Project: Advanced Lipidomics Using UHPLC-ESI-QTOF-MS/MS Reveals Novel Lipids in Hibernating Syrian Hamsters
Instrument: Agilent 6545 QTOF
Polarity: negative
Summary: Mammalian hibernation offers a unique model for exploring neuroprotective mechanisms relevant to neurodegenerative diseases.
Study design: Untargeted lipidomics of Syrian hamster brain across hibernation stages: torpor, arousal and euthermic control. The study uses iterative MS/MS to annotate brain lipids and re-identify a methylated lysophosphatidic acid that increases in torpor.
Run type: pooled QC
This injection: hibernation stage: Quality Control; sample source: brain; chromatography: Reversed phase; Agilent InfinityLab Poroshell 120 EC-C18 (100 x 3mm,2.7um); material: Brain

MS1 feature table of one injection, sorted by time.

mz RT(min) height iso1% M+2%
455.084 0.70 8.9e2 - -
262.055 0.70 8.6e2 - -
112.040 0.70 6.0e3 - -
158.973 0.70 4.9e3 - -
156.030 0.70 3.7e3 - -
207.014 0.70 3.6e3 - -
218.067 0.70 3.4e3 - -
401.051 0.70 3.1e3 - -
392.062 0.70 2.0e3 - -
246.989 0.70 1.8e3 - -
173.009 0.70 1.1e3 - -
377.136 0.70 8.6e2 - -
241.012 0.71 5.7e3 - -
333.059 0.71 5.1e3 - -
268.013 0.71 3.7e3 - -
117.019 0.71 3.6e3 - -
441.066 0.71 3.2e3 - -
167.997 0.71 2.9e3 - -
315.081 0.71 2.9e3 - -
324.093 0.71 2.6e3 - -
445.053 0.71 2.5e3 - -
442.072 0.71 2.5e3 - -
182.013 0.71 2.4e3 - -
439.048 0.71 2.4e3 - -
188.983 0.71 2.3e3 - -
226.002 0.71 1.8e3 - -
238.002 0.71 1.7e3 - -
142.051 0.71 1.6e3 - -
274.103 0.71 1.6e3 - -
560.140 0.71 1.5e3 - -
439.088 0.71 1.5e3 - -
497.162 0.71 1.4e3 - -
224.023 0.71 1.3e3 - -
102.965 0.71 1.2e3 - -
480.114 0.71 1.2e3 - -
254.033 0.71 1.2e3 - -
244.045 0.71 1.0e3 - -
282.029 0.71 8.5e2 - -
202.072 0.71 7.6e2 - -
124.966 0.72 6.1e3 - -
339.032 0.72 5.2e3 16 -
144.030 0.72 5.0e3 - -
290.088 0.72 4.8e3 - -
163.023 0.72 4.8e3 - -
129.019 0.72 4.3e3 - -
294.080 0.72 4.0e3 - -
169.062 0.72 3.8e3 - -
301.065 0.72 3.8e3 - -
235.039 0.72 3.7e3 - -
140.083 0.72 3.6e3 - -
170.046 0.72 3.5e3 - -
292.050 0.72 3.4e3 - -
283.067 0.72 3.3e3 - -
106.981 0.72 3.2e3 - -
278.088 0.72 3.2e3 - -
155.046 0.72 3.2e3 - -
196.027 0.72 3.1e3 - -
161.006 0.72 2.9e3 - -
260.078 0.72 2.9e3 - -
200.056 0.72 2.9e3 - -
147.030 0.72 2.8e3 - -
289.033 0.72 2.7e3 - -
290.035 0.72 2.7e3 - -
131.035 0.72 2.7e3 - -
101.072 0.72 2.3e3 - -
189.040 0.72 2.3e3 - -
139.006 0.72 2.1e3 - -
116.035 0.72 1.9e3 - -
149.987 0.72 1.8e3 - -
230.104 0.72 1.8e3 - -
264.072 0.72 1.7e3 - -
320.060 0.72 1.6e3 - -
309.062 0.72 1.6e3 - -
1049.036 0.72 1.6e3 - -
275.089 0.72 1.5e3 - -
1043.970 0.72 1.5e3 - -
357.043 0.72 1.5e3 - -
323.051 0.72 1.4e3 - -
235.987 0.72 1.4e3 - -
192.033 0.72 1.4e3 - -
204.051 0.72 1.3e3 - -
337.052 0.72 1.3e3 - -
457.061 0.72 1.3e3 - -
156.066 0.72 1.2e3 - -
225.017 0.72 1.2e3 - -
208.026 0.72 1.2e3 - -
309.023 0.72 1.2e3 - -
205.035 0.72 1.1e3 - -
193.034 0.72 1.1e3 - -
110.025 0.72 9.7e2 - -
183.027 0.72 9.0e2 - -
126.057 0.72 9.0e2 - -
432.126 0.72 8.6e2 - -
158.046 0.72 8.5e2 - -
262.093 0.72 7.5e2 - -
168.027 0.73 4.9e3 - -
287.050 0.73 4.5e3 - -
138.056 0.73 3.6e3 - -
184.071 0.73 3.1e3 - -
182.045 0.73 2.9e3 - -
214.049 0.73 1.8e3 - -
160.062 0.73 1.8e3 - -
111.045 0.73 1.5e3 - -
172.062 0.73 9.1e2 - -
120.901 0.74 5.6e3 - -
215.033 0.74 4.1e3 - -
232.045 0.74 3.7e3 - -
181.965 0.74 2.3e3 - -
154.013 0.74 2.2e3 - -
160.897 0.74 1.2e3 - -
190.018 0.74 8.4e2 - -
171.028 0.75 6.1e3 - -
257.076 0.75 6.0e3 - -
242.075 0.75 4.3e3 - -
239.076 0.75 4.0e3 - -
236.020 0.75 2.9e3 - -
240.048 0.75 2.9e3 - -
203.021 0.75 2.1e3 - -
380.075 0.75 1.8e3 - -
247.043 0.75 1.7e3 - -
217.030 0.75 1.6e3 - -
149.046 0.75 1.5e3 - -
210.038 0.75 1.0e3 - -
352.122 0.75 8.4e2 - -
243.062 0.75 5.4e3 - -
1081.898 0.75 5.1e3 26 109
180.063 0.75 4.8e3 - -
1083.983 0.75 4.7e3 25 -
217.012 0.75 4.3e3 - -
317.138 0.75 4.2e3 14 -
209.066 0.75 3.8e3 - -
222.098 0.75 2.8e3 - -
222.134 0.75 2.8e3 - -
430.072 0.75 2.8e3 - -
184.059 0.75 2.5e3 - -
251.993 0.75 2.2e3 - -
100.040 0.75 2.2e3 - -
391.096 0.75 1.9e3 - -
206.010 0.75 1.9e3 - -
1085.893 0.75 1.8e3 21 -
428.276 0.75 1.8e3 - -
283.113 0.75 1.8e3 - -
216.049 0.75 1.7e3 - -
103.040 0.75 1.7e3 - -
305.023 0.75 1.5e3 - -
184.002 0.75 1.5e3 - -
306.117 0.75 1.5e3 - -
252.144 0.75 1.5e3 - -
402.110 0.75 1.3e3 - -
183.005 0.75 1.3e3 - -
293.034 0.75 1.3e3 - -
213.014 0.75 1.2e3 - -
253.089 0.75 1.2e3 - -
220.082 0.75 1.2e3 - -
359.116 0.75 9.7e2 - -
290.970 0.75 9.7e2 - -
143.045 0.75 9.5e2 - -
208.082 0.75 9.5e2 - -
234.020 0.75 8.9e2 - -
108.020 0.76 4.3e3 - -
227.065 0.76 4.1e3 - -
325.125 0.76 4.0e3 - -
223.019 0.76 2.4e3 - -
228.039 0.76 2.4e3 - -
320.997 0.76 2.0e3 - -
314.087 0.76 1.9e3 - -
338.194 0.76 1.6e3 - -
323.193 0.76 1.6e3 - -
418.974 0.76 1.4e3 - -
402.999 0.76 1.3e3 - -
238.995 0.76 1.3e3 - -
308.033 0.76 1.3e3 - -
268.103 0.76 1.1e3 - -
266.088 0.76 1.1e3 - -
344.102 0.76 1.1e3 - -
412.155 0.76 9.9e2 - -
196.059 0.76 9.7e2 - -
339.248 0.76 9.5e2 - -
189.088 0.76 8.6e2 - -
230.986 0.76 8.5e2 - -
326.110 0.76 8.4e2 - -
266.003 0.76 7.8e2 - -
1045.006 0.76 7.6e2 - -
164.038 0.77 5.5e3 - -
139.984 0.77 3.8e3 - -
273.050 0.77 3.5e3 - -
298.114 0.77 3.1e3 - -
263.096 0.77 2.8e3 - -
311.181 0.77 1.9e3 - -
243.039 0.77 1.7e3 - -
336.971 0.77 1.7e3 - -
131.071 0.77 1.7e3 - -
451.329 0.77 1.6e3 37 -
355.136 0.77 1.5e3 - -
434.947 0.77 1.4e3 - -
132.066 0.77 1.3e3 - -
143.035 0.77 1.2e3 - -
156.028 0.77 1.2e3 - -
216.028 0.77 1.1e3 - -
187.001 0.77 1.1e3 - -
